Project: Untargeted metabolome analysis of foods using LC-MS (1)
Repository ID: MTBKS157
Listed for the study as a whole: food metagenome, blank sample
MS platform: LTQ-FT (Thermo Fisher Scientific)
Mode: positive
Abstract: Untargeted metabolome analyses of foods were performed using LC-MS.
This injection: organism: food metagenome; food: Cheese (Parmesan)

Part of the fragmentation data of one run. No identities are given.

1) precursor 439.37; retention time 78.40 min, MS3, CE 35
# major [over 50%]
210.960	232.304	354.875

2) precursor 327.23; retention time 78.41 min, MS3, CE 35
# major [over 50%]
154.923
# moderate [15 to 50%]
94.959
# minor [up to 15%]
99.063

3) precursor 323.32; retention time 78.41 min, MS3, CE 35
# major [over 50%]
305.284
# moderate [15 to 50%]
197.054	247.274	287.385	295.247
# minor [up to 15%]
133.157	147.209	157.027	163.431	169.314	170.946	182.880	194.861	225.384	227.059	231.082	245.278	253.148

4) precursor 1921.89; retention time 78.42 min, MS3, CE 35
# major [over 50%]
1891.863	1902.440
# moderate [15 to 50%]
1568.348	1801.906	1842.027	1894.561	1896.974	1900.565	1907.208	1914.993	1918.028
# minor [up to 15%]
1837.850	1871.500	1872.741	1888.444	1903.198	1911.388	1912.032

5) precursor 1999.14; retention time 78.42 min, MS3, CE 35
# major [over 50%]
1991.455
# moderate [15 to 50%]
1888.719	1936.302	1959.522	1971.068	1975.969	1977.116	1979.081	1982.856	1984.772	1987.595	1993.926
# minor [up to 15%]
1871.853	1923.076	1957.688	1968.493	1980.226	1996.199

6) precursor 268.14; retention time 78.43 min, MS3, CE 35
# major [over 50%]
212.033
# minor [up to 15%]
252.124

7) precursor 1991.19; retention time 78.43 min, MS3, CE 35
# major [over 50%]
1933.779	1957.737	1971.653	1983.659	1991.208
# moderate [15 to 50%]
1930.609	1934.467	1956.903	1967.348	1969.092	1976.783	1984.633	1985.418	1986.585
# minor [up to 15%]
1861.311	1877.779	1963.846	1981.495

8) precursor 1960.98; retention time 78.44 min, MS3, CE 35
# major [over 50%]
1946.243
# moderate [15 to 50%]
1925.643	1938.462	1939.102	1954.443
# minor [up to 15%]
1865.198	1875.554	1899.914	1901.170	1903.216	1904.599	1912.924	1923.342	1926.871	1928.268	1934.957	1952.312	1956.881

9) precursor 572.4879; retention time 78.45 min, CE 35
# major [over 50%]
327.354	439.459
# moderate [15 to 50%]
299.342	383.360	411.245
# minor [up to 15%]
376.404	411.973	554.216	555.221

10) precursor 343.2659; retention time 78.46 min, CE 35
# major [over 50%]
325.281

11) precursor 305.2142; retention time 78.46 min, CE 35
# major [over 50%]
287.208

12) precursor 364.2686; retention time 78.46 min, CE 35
# major [over 50%]
346.074
# moderate [15 to 50%]
148.969	155.175	177.229	203.181	225.004	259.327	263.302	305.279	311.342	336.387	346.973
# minor [up to 15%]
107.039	122.932	125.015	181.902	253.241	332.655

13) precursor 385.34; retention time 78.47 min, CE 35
# major [over 50%]
322.265
# minor [up to 15%]
112.866	146.812	293.121	297.317	339.312	349.119	367.338	368.260	368.884

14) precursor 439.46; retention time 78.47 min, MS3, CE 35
# major [over 50%]
182.898	211.032	213.233
# moderate [15 to 50%]
137.132	165.159

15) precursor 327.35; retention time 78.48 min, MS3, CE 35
# major [over 50%]
154.950
# minor [up to 15%]
95.057	109.099	127.080	136.867

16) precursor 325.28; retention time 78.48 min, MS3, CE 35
# major [over 50%]
307.247
# moderate [15 to 50%]
197.172	247.325
# minor [up to 15%]
122.928	135.261	169.060	172.992	183.102	185.019	211.100	225.193	229.110	239.230	251.170	255.241	267.362	269.276	289.453

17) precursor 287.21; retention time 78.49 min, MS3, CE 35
# major [over 50%]
203.121	259.229	269.264
# moderate [15 to 50%]
96.979	108.999	110.950	120.981	122.966	132.976	135.091	137.066	147.068	160.936	198.990	221.241	231.334
# minor [up to 15%]
117.070	126.940

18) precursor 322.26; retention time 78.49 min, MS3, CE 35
# major [over 50%]
201.926	301.768

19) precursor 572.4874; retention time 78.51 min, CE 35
# major [over 50%]
327.334	439.504
# moderate [15 to 50%]
355.390	383.469	411.433
# minor [up to 15%]
299.212	440.711	491.456	554.432

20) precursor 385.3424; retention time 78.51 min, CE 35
# major [over 50%]
322.137
# moderate [15 to 50%]
339.392
# minor [up to 15%]
256.837	367.313	368.263

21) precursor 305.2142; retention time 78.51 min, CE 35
# major [over 50%]
287.252

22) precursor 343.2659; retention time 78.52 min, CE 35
# major [over 50%]
325.231
# minor [up to 15%]
307.252

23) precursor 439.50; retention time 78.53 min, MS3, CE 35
# major [over 50%]
154.959	210.936

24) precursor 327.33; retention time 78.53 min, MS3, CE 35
# major [over 50%]
155.022
# moderate [15 to 50%]
209.918

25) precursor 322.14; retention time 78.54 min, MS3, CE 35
# major [over 50%]
101.264

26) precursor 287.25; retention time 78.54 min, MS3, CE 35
# major [over 50%]
203.192	221.258	259.207	269.172
# moderate [15 to 50%]
121.000	123.063	135.163	161.100
# minor [up to 15%]
93.059	96.787	104.904	107.175	109.067	132.982	137.100	146.872	151.071	251.368

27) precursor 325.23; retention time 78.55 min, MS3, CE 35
# major [over 50%]
307.289
# moderate [15 to 50%]
247.253
# minor [up to 15%]
109.006	150.782	154.816	165.109	168.981	171.116	182.863	185.167	211.286	225.118	249.242	269.165	279.102	283.208	289.211	297.527

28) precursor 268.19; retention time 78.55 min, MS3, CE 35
# major [over 50%]
212.110
# minor [up to 15%]
252.086

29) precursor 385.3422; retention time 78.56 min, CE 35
# major [over 50%]
322.157
# minor [up to 15%]
129.025	147.007	208.909	338.306	339.220	349.429	368.071

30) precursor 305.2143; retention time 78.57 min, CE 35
# major [over 50%]
287.202
